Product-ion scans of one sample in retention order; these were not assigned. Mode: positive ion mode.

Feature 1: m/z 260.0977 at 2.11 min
{"data": [[70.033,6.3],[71.017,3.4],[84.998,30.8],[98.031,100.0],[98.948,2.5],[99.015,94.4],[100.017,3.5],[117.027,66.4],[120.054,6.8],[126.029,8.0],[144.041,5.7],[169.069,2.2]]}

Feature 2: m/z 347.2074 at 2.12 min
{"data": [[70.034,11.2],[86.067,13.5],[88.082,33.1],[99.015,36.8],[116.046,13.1],[117.027,30.3],[126.028,10.2],[144.043,12.3],[144.079,9.2],[157.110,11.8],[166.026,9.5],[169.054,14.0],[185.050,11.1],[197.051,34.7],[198.054,9.1],[200.110,9.9],[215.061,23.8],[239.063,11.7],[283.094,41.8],[284.092,9.2],[329.100,100.0],[330.101,9.2]]}

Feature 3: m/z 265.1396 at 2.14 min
{"data": [[72.049,30.2],[98.945,4.9],[103.027,9.8],[105.042,11.2],[116.043,11.6],[116.962,2.8],[120.054,100.0],[121.058,3.7],[129.077,2.1],[136.041,2.3],[158.094,2.2],[166.066,8.3]]}

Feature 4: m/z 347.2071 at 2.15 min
{"data": [[86.067,22.5],[88.081,19.0],[99.016,14.8],[102.026,8.6],[116.045,8.6],[144.042,12.1],[144.079,8.0],[155.096,10.5],[157.112,14.0],[169.055,13.4],[181.078,7.7],[185.046,9.2],[197.053,27.3],[197.108,8.5],[215.063,15.2],[243.059,21.0],[245.075,12.4],[247.070,9.2],[255.132,9.0],[283.094,37.0],[329.100,100.0],[330.109,15.6]]}

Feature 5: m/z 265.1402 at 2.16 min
{"data": [[72.048,36.4],[91.024,3.7],[103.025,6.1],[104.030,2.3],[105.041,4.8],[107.020,4.1],[116.043,12.1],[120.054,100.0],[121.057,5.2],[131.025,2.6],[158.094,2.3],[166.064,18.6]]}

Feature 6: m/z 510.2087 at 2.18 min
{"data": [[84.012,3.9],[99.027,15.1],[127.024,8.2],[130.024,34.2],[131.021,3.7],[145.036,100.0],[146.039,7.2],[153.043,8.7],[159.984,5.4],[177.012,47.0],[177.998,9.9],[181.040,11.5],[195.024,13.0],[199.052,34.5],[211.054,6.0],[231.026,4.6],[256.077,19.4],[274.089,17.6],[278.128,9.6],[288.052,7.8],[306.062,7.2],[381.158,6.1]]}

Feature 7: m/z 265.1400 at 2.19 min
{"data": [[72.049,44.0],[73.052,2.0],[103.026,12.0],[105.042,14.3],[116.044,7.2],[120.054,100.0],[121.057,7.0],[132.057,2.1],[144.056,2.5],[166.065,11.0]]}

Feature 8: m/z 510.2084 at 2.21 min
{"data": [[84.013,3.3],[99.026,20.8],[127.025,8.0],[130.024,34.0],[131.021,3.4],[145.037,100.0],[146.039,7.9],[153.042,9.5],[177.012,45.9],[177.995,10.2],[181.040,12.0],[195.023,13.8],[199.052,36.1],[200.055,4.3],[231.027,4.8],[256.077,15.0],[257.064,3.4],[274.088,14.1],[278.129,11.3],[288.050,6.4],[306.063,7.4],[381.160,6.2]]}

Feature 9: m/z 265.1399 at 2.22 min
{"data": [[70.033,6.1],[72.049,28.5],[91.023,2.9],[103.027,7.8],[105.042,23.4],[110.043,3.9],[116.043,12.0],[120.054,100.0],[121.057,8.7],[132.054,4.4],[136.036,3.8],[149.040,2.0],[166.065,8.4],[202.102,2.1],[220.116,2.2],[222.130,2.6]]}

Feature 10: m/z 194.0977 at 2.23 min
{"data": [[77.008,4.6],[79.023,14.7],[91.028,2.0],[95.020,4.1],[98.029,2.0],[103.025,17.8],[105.016,4.4],[105.042,100.0],[106.046,11.7],[134.071,2.4],[135.018,4.3]]}

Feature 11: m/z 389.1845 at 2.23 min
{"data": [[84.050,3.4],[84.998,6.7],[98.068,8.1],[99.014,2.2],[103.011,4.1],[110.042,2.0],[116.043,4.1],[117.028,40.6],[128.045,4.8],[129.040,2.7],[130.061,5.3],[141.077,2.0],[144.042,2.8],[144.078,53.2],[145.080,3.7],[170.035,2.1],[198.133,2.1],[201.103,7.8],[228.105,9.5],[246.117,100.0],[247.121,8.4],[389.181,4.1]]}

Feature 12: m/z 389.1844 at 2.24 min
{"data": [[84.050,5.3],[84.998,5.9],[98.067,10.2],[99.015,4.3],[103.011,4.1],[116.044,6.5],[117.028,64.4],[118.031,2.8],[120.054,5.4],[128.045,10.3],[130.060,5.2],[144.040,2.6],[144.078,76.5],[145.082,4.5],[156.081,3.9],[197.108,2.9],[201.105,8.3],[216.140,3.5],[228.106,7.5],[246.117,100.0],[247.122,9.6],[389.184,3.9]]}

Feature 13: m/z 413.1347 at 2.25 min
{"data": [[120.041,3.5],[136.037,100.0],[137.039,6.8],[162.019,65.2],[163.021,8.2],[182.073,2.1],[281.085,33.0],[282.086,4.9],[298.089,2.3]]}

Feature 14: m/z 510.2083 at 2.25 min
{"data": [[99.026,16.2],[116.044,10.5],[117.032,10.4],[130.024,38.5],[145.037,100.0],[146.040,9.8],[153.040,9.0],[166.064,19.3],[171.056,9.5],[177.011,39.7],[181.040,15.6],[192.066,9.8],[195.022,13.0],[199.051,32.6],[214.100,9.8],[231.024,9.5],[256.076,15.2],[263.122,9.3],[270.095,12.1],[274.089,23.8],[278.127,11.1],[310.079,9.0]]}

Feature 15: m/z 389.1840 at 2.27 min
{"data": [[84.013,3.1],[84.049,4.8],[84.998,9.0],[98.068,4.5],[99.016,5.3],[116.043,4.9],[117.028,100.0],[118.031,5.8],[120.054,3.2],[128.045,10.2],[130.059,8.9],[144.078,41.3],[145.082,3.3],[201.102,2.2],[227.121,3.0],[228.106,7.5],[246.117,73.1],[247.120,7.0],[389.181,4.4]]}

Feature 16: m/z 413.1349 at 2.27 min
{"data": [[72.048,2.9],[116.045,5.0],[117.028,2.8],[120.039,3.7],[122.044,4.1],[129.076,3.8],[136.037,100.0],[137.040,8.4],[144.079,6.8],[148.050,3.0],[162.018,71.2],[182.071,8.8],[190.103,3.2],[201.104,2.8],[208.078,5.9],[213.106,5.2],[268.101,6.6],[281.085,33.6],[282.086,4.7],[298.087,3.3],[314.109,7.3],[411.171,6.0]]}

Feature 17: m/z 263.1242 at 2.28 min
{"data": [[70.033,6.3],[86.067,4.1],[98.030,2.1],[98.946,2.4],[103.026,12.0],[116.044,27.2],[120.054,100.0],[121.057,4.4],[130.039,4.3],[157.054,2.2],[168.057,3.0],[169.066,4.0],[170.074,4.8],[202.067,4.4],[244.082,2.2]]}

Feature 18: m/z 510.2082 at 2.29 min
{"data": [[99.026,22.1],[127.024,9.6],[130.024,39.7],[131.023,5.2],[145.037,100.0],[146.040,5.8],[153.043,8.9],[177.011,38.9],[177.996,12.9],[181.039,7.2],[195.024,13.0],[199.052,33.8],[200.055,3.6],[217.067,3.8],[231.027,5.2],[256.077,12.8],[270.098,3.7],[274.088,15.5],[278.127,8.9],[288.051,7.0],[306.062,4.9],[381.161,5.1]]}

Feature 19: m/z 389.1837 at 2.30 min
{"data": [[84.051,3.1],[84.998,9.1],[98.068,2.1],[99.015,5.4],[116.044,3.9],[117.028,100.0],[118.032,6.3],[128.045,8.3],[130.060,11.0],[144.077,18.2],[228.106,6.9],[246.117,68.7],[247.119,7.2],[389.184,2.9]]}

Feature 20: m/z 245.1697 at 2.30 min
{"data": [[70.031,5.8],[84.996,4.6],[86.066,100.0],[87.069,7.0],[98.033,5.3],[103.024,5.7],[105.042,12.7],[107.056,3.7],[129.077,4.8],[130.038,5.5],[132.076,5.5],[136.037,19.1],[139.978,5.1],[141.072,3.7],[144.058,4.1],[149.072,4.8],[156.059,3.9],[168.060,9.6],[169.065,5.4],[170.075,5.7],[188.056,3.9],[243.087,4.7]]}

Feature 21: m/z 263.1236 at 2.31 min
{"data": [[70.034,3.9],[84.050,2.9],[93.040,4.3],[103.026,12.8],[116.043,27.3],[120.054,100.0],[121.057,7.8],[130.041,2.3],[156.059,4.0],[169.062,2.4],[170.075,2.9],[202.065,2.2]]}

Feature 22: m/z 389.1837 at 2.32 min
{"data": [[84.049,4.0],[84.998,8.7],[86.066,2.9],[99.015,5.2],[116.044,5.1],[117.027,100.0],[118.031,5.2],[128.045,5.6],[130.061,7.1],[144.078,11.8],[228.106,4.9],[246.117,54.3],[247.121,5.6],[389.184,2.1]]}

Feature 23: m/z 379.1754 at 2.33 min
{"data": [[70.032,24.2],[84.997,8.6],[86.066,9.9],[88.009,4.5],[98.067,14.9],[99.015,13.6],[110.044,4.7],[112.059,32.9],[113.044,7.4],[117.028,7.8],[136.039,16.1],[144.078,100.0],[145.026,4.2],[145.080,6.3],[159.054,4.9],[173.106,6.9],[214.129,3.8],[215.121,3.9],[242.123,8.2],[252.073,3.9],[260.134,47.6],[261.137,9.7]]}

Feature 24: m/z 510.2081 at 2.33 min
{"data": [[70.033,9.0],[99.026,27.0],[116.043,9.4],[117.028,35.2],[127.022,8.6],[129.077,10.4],[130.025,39.8],[131.021,9.5],[136.051,12.3],[144.078,15.3],[145.036,100.0],[153.041,11.9],[177.012,56.9],[181.041,11.7],[195.025,14.0],[199.052,33.3],[213.105,30.4],[256.077,9.5],[260.136,19.9],[261.135,10.6],[274.086,12.5],[507.249,8.3]]}

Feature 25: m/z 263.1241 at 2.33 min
{"data": [[70.033,6.2],[103.025,10.1],[116.044,30.5],[120.054,100.0],[121.057,6.0],[170.073,2.3]]}

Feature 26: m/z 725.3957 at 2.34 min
{"data": [[86.030,8.2],[131.056,19.3],[202.088,4.3],[219.115,4.8],[226.102,4.8],[247.113,11.2],[249.129,5.4],[265.125,8.9],[359.184,4.4],[361.198,7.1],[377.195,17.9],[395.207,5.7],[477.251,22.5],[478.255,5.0],[479.267,7.4],[495.263,19.2],[496.265,6.3],[625.340,13.8],[626.343,6.0],[707.383,9.7],[708.386,4.5],[725.395,100.0]]}

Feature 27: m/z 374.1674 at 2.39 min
{"data": [[86.029,8.1],[101.033,7.8],[116.043,7.3],[117.027,11.3],[144.077,12.1],[169.007,13.7],[187.020,8.8],[205.032,8.7],[231.119,8.2],[256.064,100.0],[257.066,12.5],[269.117,16.3],[282.064,10.4],[286.077,8.6],[287.077,9.3],[299.090,22.1],[315.075,7.2],[315.131,9.7],[317.101,10.3],[324.137,15.9],[372.118,95.7],[374.168,13.4]]}

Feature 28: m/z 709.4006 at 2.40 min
{"data": [[86.030,25.6],[113.043,7.6],[114.027,17.0],[131.056,77.2],[149.068,18.8],[203.121,10.4],[213.106,16.5],[226.101,14.0],[243.130,8.4],[244.114,9.2],[249.129,30.1],[361.200,44.3],[362.198,9.6],[379.210,21.0],[443.245,10.4],[461.255,25.8],[479.266,42.2],[480.272,9.2],[609.344,31.6],[610.350,9.0],[691.388,13.6],[709.400,100.0]]}

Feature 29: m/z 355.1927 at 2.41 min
{"data": [[70.033,5.6],[83.018,4.7],[86.030,20.0],[86.066,5.7],[101.031,13.0],[110.045,3.8],[113.044,4.6],[114.028,16.4],[116.044,16.2],[131.056,49.8],[135.043,8.4],[136.050,5.8],[148.052,38.5],[149.068,11.3],[178.063,4.3],[208.078,100.0],[209.083,12.4],[213.106,6.3],[226.099,4.4],[243.128,4.6],[244.115,4.7],[249.129,6.2]]}

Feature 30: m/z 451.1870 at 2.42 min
{"data": [[84.997,7.4],[86.029,75.8],[99.016,26.1],[110.042,7.5],[116.045,8.3],[117.027,100.0],[118.031,7.7],[120.056,9.6],[128.045,8.9],[148.053,7.2],[156.050,7.2],[158.095,11.4],[178.064,14.6],[192.065,12.2],[213.108,8.4],[246.118,16.2],[253.104,7.3],[260.133,12.7],[272.098,11.2],[289.126,16.7],[290.110,7.4],[310.115,16.0]]}

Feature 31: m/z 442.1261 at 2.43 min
{"data": [[117.028,2.8],[157.074,2.2],[264.070,13.2],[265.073,2.0],[282.081,37.5],[283.084,5.9],[326.073,89.1],[327.076,12.9],[328.078,2.2],[340.089,2.1],[368.086,3.4],[442.126,100.0]]}

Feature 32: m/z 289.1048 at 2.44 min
{"data": [[130.039,5.5],[144.058,5.0],[146.035,4.8],[156.058,7.8],[158.094,10.8],[167.051,5.9],[168.059,21.6],[169.063,4.2],[170.075,100.0],[171.078,13.3],[180.060,22.4],[182.076,9.4],[184.055,4.8],[188.049,5.0],[198.071,7.6],[208.058,7.8],[210.072,12.4],[212.052,7.9],[214.067,3.4],[216.084,27.9],[226.069,8.5],[272.078,5.9]]}

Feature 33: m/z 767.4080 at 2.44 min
{"data": [[86.029,15.1],[116.042,13.9],[131.056,35.8],[143.058,20.8],[149.069,18.8],[189.068,47.3],[213.107,12.0],[244.112,22.2],[249.129,24.4],[261.131,17.0],[310.163,14.8],[379.212,22.4],[407.219,17.1],[419.206,52.1],[420.207,12.0],[479.268,48.9],[519.262,35.1],[601.336,12.4],[667.350,46.1],[668.351,17.1],[749.396,18.0],[767.406,100.0]]}

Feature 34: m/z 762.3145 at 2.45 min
{"data": [[86.030,4.8],[128.043,4.8],[131.056,5.7],[213.105,7.0],[244.113,7.2],[379.208,8.1],[414.113,7.1],[419.208,8.3],[459.193,5.3],[479.262,11.8],[486.171,20.8],[496.163,6.1],[512.172,10.7],[514.169,100.0],[515.170,28.2],[519.263,6.5],[532.183,8.5],[667.345,10.1],[744.303,5.0],[759.351,6.2],[760.304,6.4],[762.311,29.0]]}

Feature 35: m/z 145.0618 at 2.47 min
{"data": [[65.006,2.4],[70.948,6.2],[77.007,4.5],[90.017,3.9],[91.024,19.6],[102.017,2.4],[105.017,6.0],[115.027,57.5],[116.031,13.1],[117.034,27.1],[118.046,4.9],[126.018,3.3],[127.029,15.2],[128.023,21.3],[129.027,4.4],[142.039,17.6],[143.049,100.0],[145.058,7.9]]}

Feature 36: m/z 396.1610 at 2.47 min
{"data": [[70.032,17.2],[114.029,22.9],[116.044,19.1],[117.028,17.4],[136.050,13.1],[141.078,22.8],[145.062,30.0],[157.046,48.8],[158.037,19.1],[158.095,31.0],[160.038,39.5],[166.053,100.0],[167.042,36.2],[175.059,19.4],[179.045,13.5],[188.049,70.0],[189.039,17.2],[201.024,16.0],[210.046,80.4],[213.104,33.3],[217.057,39.3],[219.038,17.2]]}

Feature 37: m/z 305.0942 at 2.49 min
{"data": [[69.037,12.4],[145.062,13.5],[148.041,17.6],[157.047,63.3],[158.037,27.6],[166.053,97.5],[167.043,45.1],[175.059,15.8],[179.043,15.1],[183.012,13.5],[185.028,19.0],[188.050,100.0],[189.043,15.4],[199.045,28.5],[201.024,18.8],[203.040,27.1],[205.078,11.2],[210.046,30.8],[217.057,56.1],[219.037,22.1],[235.068,14.5],[237.048,11.8]]}

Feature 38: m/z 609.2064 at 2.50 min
{"data": [[183.012,12.7],[201.025,21.5],[219.036,29.4],[229.021,18.6],[237.048,18.1],[247.033,31.4],[265.045,31.1],[313.048,11.3],[317.079,13.4],[341.081,21.3],[345.076,30.3],[351.066,12.6],[355.096,14.0],[363.087,43.9],[369.077,62.1],[370.081,9.9],[373.108,39.4],[387.088,33.2],[401.104,89.3],[402.109,18.1],[419.115,100.0],[420.118,20.9]]}

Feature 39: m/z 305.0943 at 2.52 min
{"data": [[69.037,15.1],[130.061,18.9],[142.014,17.3],[144.078,65.8],[148.041,15.4],[157.046,63.2],[158.038,26.9],[158.094,92.9],[166.053,100.0],[167.043,38.3],[175.058,16.1],[185.028,32.5],[188.050,84.9],[189.040,15.1],[199.045,27.1],[203.040,36.9],[210.046,28.0],[217.057,57.8],[219.037,25.5],[235.067,17.6],[237.049,14.9],[285.110,22.9]]}

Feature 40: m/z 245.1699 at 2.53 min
{"data": [[70.034,2.8],[86.066,100.0],[87.070,2.0],[95.058,2.4],[105.041,11.1],[107.057,2.1],[109.996,2.2],[120.054,3.6],[123.055,2.2],[128.046,3.2],[130.061,8.1],[132.077,4.3],[142.061,2.7],[144.058,2.9],[168.044,2.0],[169.055,10.1],[170.040,2.1],[197.052,4.4],[215.063,4.5],[228.085,5.0]]}

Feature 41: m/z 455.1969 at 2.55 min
{"data": [[84.050,17.0],[84.998,7.7],[86.067,6.4],[99.016,19.7],[116.043,9.1],[117.027,71.4],[120.054,6.0],[130.061,50.2],[131.062,7.7],[136.050,5.2],[144.077,6.9],[148.052,12.1],[158.093,16.8],[183.128,7.6],[194.062,16.5],[203.085,4.7],[213.104,7.1],[214.087,6.2],[228.105,8.7],[246.118,100.0],[247.120,12.9],[293.137,4.7]]}

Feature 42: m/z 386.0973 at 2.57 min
{"data": [[70.033,8.3],[86.066,12.2],[99.016,26.8],[116.043,7.4],[117.029,14.2],[120.056,9.4],[127.006,8.3],[127.062,9.8],[128.044,15.3],[129.078,7.1],[130.062,7.4],[136.052,7.0],[142.098,8.5],[144.078,76.2],[155.059,9.3],[215.121,11.4],[265.125,8.2],[270.044,100.0],[271.048,8.5],[281.118,11.0],[283.132,18.8],[386.097,34.4]]}

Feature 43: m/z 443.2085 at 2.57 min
{"data": [[86.029,35.4],[99.015,21.6],[101.031,17.4],[114.028,12.2],[116.043,20.3],[117.028,100.0],[120.054,10.6],[122.044,12.3],[128.045,13.1],[129.077,10.9],[131.056,36.8],[143.057,24.4],[149.069,15.4],[158.094,26.6],[168.055,14.6],[226.100,10.3],[228.119,13.2],[244.107,22.1],[281.148,12.6],[284.111,70.7],[294.120,11.9],[443.208,11.1]]}

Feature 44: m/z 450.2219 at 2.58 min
{"data": [[99.017,21.3],[116.044,39.8],[117.028,48.6],[120.054,42.7],[129.077,37.6],[136.051,32.8],[144.078,100.0],[145.037,28.7],[155.058,27.9],[156.042,26.8],[157.075,66.3],[166.064,50.4],[177.080,26.0],[186.065,23.8],[194.062,45.4],[208.079,31.7],[215.118,25.0],[223.090,68.9],[246.117,31.5],[263.124,43.7],[293.110,85.4],[450.225,24.1]]}

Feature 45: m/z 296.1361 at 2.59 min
{"data": [[84.998,36.4],[86.001,2.0],[86.065,2.2],[99.015,7.0],[103.025,3.1],[105.041,100.0],[106.045,8.4],[117.028,95.5],[118.032,5.0],[134.072,35.4],[135.075,4.5],[180.081,2.7]]}

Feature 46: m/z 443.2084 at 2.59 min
{"data": [[84.998,4.1],[86.066,3.1],[95.031,4.9],[99.015,7.5],[110.044,4.7],[116.043,5.1],[117.028,62.5],[118.031,3.2],[122.045,17.8],[124.060,10.3],[150.042,4.3],[168.055,22.4],[228.118,3.1],[266.097,6.7],[269.135,3.1],[281.148,13.6],[284.111,100.0],[285.113,16.1],[327.154,4.5],[330.118,5.6],[385.193,4.2],[443.208,14.7]]}

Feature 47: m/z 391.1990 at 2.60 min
{"data": [[72.049,2.2],[84.050,6.4],[84.998,9.8],[99.015,5.5],[117.028,100.0],[118.031,4.7],[130.061,24.9],[144.078,3.8],[214.090,3.3],[228.105,3.7],[229.137,4.5],[232.100,12.8],[246.117,33.8],[247.120,4.0],[355.213,2.4]]}

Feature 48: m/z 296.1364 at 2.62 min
{"data": [[79.024,3.4],[84.998,41.8],[99.015,9.7],[103.027,3.7],[105.042,97.1],[106.045,8.2],[117.028,100.0],[118.032,5.0],[134.071,31.3],[135.076,2.7]]}

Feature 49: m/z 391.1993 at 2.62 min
{"data": [[72.048,5.3],[84.050,12.7],[84.997,17.7],[86.066,10.0],[99.015,7.5],[102.026,4.9],[110.044,5.7],[116.044,8.3],[117.028,100.0],[118.030,7.2],[120.055,16.5],[129.077,6.4],[130.060,32.3],[136.051,9.3],[144.078,12.0],[158.095,16.3],[183.129,5.1],[196.117,7.6],[229.136,6.7],[232.101,13.5],[246.118,30.3],[355.213,10.6]]}

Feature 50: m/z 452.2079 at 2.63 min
{"data": [[84.998,10.0],[99.016,4.5],[117.028,100.0],[118.031,5.8],[120.054,2.7],[136.037,20.3],[144.078,7.0],[174.054,9.1],[186.055,2.8],[194.062,3.4],[199.087,2.4],[227.086,2.8],[258.121,3.5],[272.099,2.5],[276.131,42.2],[277.133,8.0],[290.110,39.8],[291.112,4.9],[318.143,5.4],[320.160,68.0],[321.162,12.8],[452.206,9.7]]}

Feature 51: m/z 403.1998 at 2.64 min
{"data": [[84.998,9.3],[98.067,4.3],[99.015,4.7],[116.044,2.6],[117.028,100.0],[118.031,6.0],[128.045,6.7],[144.078,11.2],[158.094,2.1],[242.123,3.1],[260.134,47.0],[261.138,5.6],[403.199,2.1]]}

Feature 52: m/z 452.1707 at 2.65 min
{"data": [[84.998,9.2],[87.014,3.1],[88.009,3.2],[99.016,4.7],[116.044,2.6],[117.028,100.0],[118.032,6.5],[136.039,2.6],[144.077,2.8],[174.054,18.9],[186.055,4.5],[194.063,2.4],[208.078,8.4],[272.098,3.1],[276.132,4.8],[290.110,41.7],[291.113,6.1],[300.133,3.9],[318.145,17.6],[319.145,3.2],[320.160,6.7],[452.170,6.8]]}

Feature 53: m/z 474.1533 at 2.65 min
{"data": [[86.066,4.2],[116.043,4.7],[117.028,3.5],[129.077,3.4],[136.050,2.6],[144.077,8.2],[200.110,2.9],[201.104,3.1],[227.084,2.1],[241.101,3.6],[242.047,45.7],[243.051,3.4],[246.118,2.5],[260.134,3.0],[272.060,7.8],[298.081,2.6],[300.093,2.2],[358.101,100.0],[359.104,17.4],[360.105,2.3],[388.112,4.9],[474.153,91.6]]}

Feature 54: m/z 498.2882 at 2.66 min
{"data": [[70.033,18.8],[86.066,32.6],[116.044,44.7],[117.027,59.8],[120.055,18.0],[141.077,40.5],[144.078,35.6],[158.094,28.7],[159.053,23.4],[169.075,57.2],[186.085,18.3],[187.051,66.2],[192.082,24.4],[208.079,23.7],[213.105,92.3],[213.142,12.9],[215.120,14.6],[217.101,100.0],[279.155,19.1],[286.125,31.3],[496.225,17.8],[496.275,13.8]]}

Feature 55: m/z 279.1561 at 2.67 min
{"data": [[69.037,13.2],[86.066,100.0],[87.070,4.1],[103.026,2.9],[105.041,8.0],[110.044,7.3],[117.028,2.1],[120.054,52.8],[121.058,3.4],[125.998,2.2],[127.006,8.4],[131.024,2.0],[135.057,5.3],[144.078,4.5],[156.053,6.0],[166.063,8.7],[170.037,2.5],[185.079,4.7],[186.085,4.1],[261.109,2.2]]}

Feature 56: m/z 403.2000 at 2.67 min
{"data": [[84.998,8.0],[86.066,2.1],[98.067,2.8],[99.015,5.8],[116.044,4.0],[117.028,100.0],[118.031,5.1],[128.045,8.3],[144.078,12.4],[158.095,15.0],[242.122,5.1],[260.134,50.3],[261.137,7.8],[403.204,2.8]]}

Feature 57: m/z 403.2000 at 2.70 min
{"data": [[70.032,3.2],[84.997,4.4],[86.066,2.9],[98.068,17.6],[99.015,14.2],[116.044,5.4],[117.028,28.8],[120.054,2.7],[128.045,9.5],[144.078,68.5],[145.081,6.9],[158.095,12.8],[185.078,2.3],[214.127,3.3],[215.123,3.8],[241.138,2.7],[242.122,9.8],[243.125,2.5],[260.134,100.0],[261.137,15.4],[262.140,2.4],[403.198,3.4]]}

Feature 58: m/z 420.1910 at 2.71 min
{"data": [[84.999,4.7],[86.067,6.7],[98.067,3.9],[99.016,13.4],[117.028,34.4],[120.056,4.7],[130.061,3.5],[133.024,7.5],[144.079,8.5],[153.079,6.9],[158.095,100.0],[159.098,7.4],[166.064,9.2],[178.064,3.9],[184.039,10.8],[199.089,27.4],[200.092,4.5],[244.065,8.9],[262.110,4.5],[290.147,4.3],[315.143,5.3],[343.143,3.6]]}

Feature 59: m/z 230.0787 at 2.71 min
{"data": [[70.032,10.8],[93.041,10.8],[95.021,8.0],[95.056,10.9],[98.031,7.9],[99.990,10.1],[105.041,31.5],[106.045,8.4],[116.045,7.5],[117.042,9.4],[123.054,8.5],[126.103,36.2],[127.007,100.0],[130.039,11.0],[131.060,10.2],[133.077,21.2],[137.036,7.5],[154.041,10.8],[155.035,10.4],[158.061,20.3],[170.059,8.7],[186.128,52.2]]}

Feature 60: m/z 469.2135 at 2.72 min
{"data": [[84.998,10.4],[86.066,8.6],[98.067,7.2],[99.015,12.1],[116.042,4.0],[117.028,100.0],[118.031,10.9],[127.006,7.0],[129.076,4.6],[136.050,3.8],[144.078,39.0],[145.082,4.2],[148.053,3.1],[158.092,4.6],[194.062,3.1],[213.105,3.3],[242.122,7.1],[251.089,4.0],[260.134,72.3],[261.138,13.9],[367.158,17.2],[426.236,11.1]]}

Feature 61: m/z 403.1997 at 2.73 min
{"data": [[84.051,6.0],[84.997,5.1],[86.066,5.8],[98.067,19.4],[99.015,10.6],[116.043,7.6],[117.028,15.2],[120.053,4.1],[128.044,7.6],[129.078,6.3],[144.078,100.0],[145.081,11.6],[158.094,18.2],[159.068,4.8],[173.109,3.8],[185.079,3.5],[188.050,4.8],[214.124,3.9],[242.122,11.2],[260.134,81.1],[261.136,10.5],[403.196,3.9]]}

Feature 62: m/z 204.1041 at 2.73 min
{"data": [[84.050,8.0],[86.066,100.0],[87.067,3.5],[98.068,11.6],[102.993,3.4],[103.026,10.6],[105.042,8.8],[106.047,4.1],[107.057,5.2],[109.075,3.6],[116.022,5.0],[120.054,20.7],[121.041,3.5],[132.076,8.8],[144.019,17.9],[158.094,28.4],[159.086,3.5],[161.072,3.3],[162.035,12.4],[163.045,3.3],[174.072,3.3],[187.020,5.4]]}

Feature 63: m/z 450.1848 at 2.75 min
{"data": [[84.014,10.4],[99.026,38.0],[120.054,9.8],[127.024,12.6],[130.024,81.5],[131.022,12.5],[144.077,15.3],[145.037,100.0],[146.040,10.7],[153.043,23.9],[159.062,9.2],[177.012,84.7],[177.996,27.3],[181.040,19.9],[195.024,22.5],[199.052,43.6],[211.053,8.1],[231.028,8.4],[256.077,10.2],[274.089,9.9],[288.052,10.5],[306.062,7.6]]}

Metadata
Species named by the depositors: Several mushrooms species
MS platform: impact HD
Study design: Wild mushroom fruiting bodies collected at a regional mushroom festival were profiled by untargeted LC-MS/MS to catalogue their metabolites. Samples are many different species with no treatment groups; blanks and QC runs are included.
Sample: material: mushroom fruiting body tissue; extract: methanol; setting: wild collected, mushroom festival, rural
Data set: Mount Pisgah Mushrooms 2019 Samples
Accession: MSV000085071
